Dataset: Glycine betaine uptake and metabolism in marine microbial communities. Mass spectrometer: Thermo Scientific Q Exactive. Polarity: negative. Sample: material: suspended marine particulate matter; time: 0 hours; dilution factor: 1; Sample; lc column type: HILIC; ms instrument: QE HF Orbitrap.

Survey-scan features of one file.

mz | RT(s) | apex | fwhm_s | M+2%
87.019 | 10 | 2.4e5 | 156 | -
161.082 | 11 | 6.2e5 | 8 | -
225.089 | 11 | 6.0e5 | 8 | -
239.105 | 11 | 3.6e5 | 10 | -
134.059 | 11 | 2.5e5 | 6 | -
252.100 | 11 | 2.4e5 | 5 | -
197.083 | 11 | 2.4e5 | 8 | -
215.105 | 11 | 2.0e5 | 6 | -
201.089 | 11 | 1.7e5 | 9 | -
112.984 | 11 | 1.0e5 | 14 | -
61.998 | 12 | 2.4e5 | 12 | -
210.059 | 13 | 5.7e5 | 28 | -
158.007 | 13 | 5.0e5 | 126 | -
184.007 | 13 | 4.3e5 | 56 | -
141.000 | 13 | 2.7e5 | 13 | -
227.939 | 13 | 1.8e5 | 7 | -
87.044 | 14 | 5.8e5 | 50 | -
281.248 | 14 | 1.0e5 | 9 | -
60.869 | 15 | 6.8e5 | 21 | -
61.009 | 15 | 1.6e5 | 14 | -
73.028 | 16 | 5.1e5 | 34 | -
100.039 | 16 | 4.9e5 | 28 | -
60.957 | 16 | 3.1e5 | 44 | -
325.184 | 16 | 1.3e5 | 10 | -
172.062 | 17 | 7.1e5 | 8 | -
144.056 | 17 | 6.5e5 | 8 | -
134.071 | 17 | 5.1e5 | 9 | -
185.082 | 17 | 4.4e5 | 6 | -
227.934 | 17 | 2.2e5 | 7 | -
61.004 | 17 | 2.2e5 | 17 | -
178.902 | 17 | 1.9e5 | 22 | -
115.039 | 17 | 1.3e5 | 8 | -
154.086 | 17 | 1.3e5 | 14 | -
101.023 | 17 | 1.0e5 | 13 | -
60.957 | 18 | 2.0e5 | 5 | -
184.062 | 19 | 3.4e5 | 6 | -
92.032 | 19 | 2.1e5 | 10 | -
142.040 | 19 | 1.8e5 | 7 | -
120.019 | 19 | 1.6e5 | 10 | -
164.046 | 19 | 1.3e5 | 8 | -
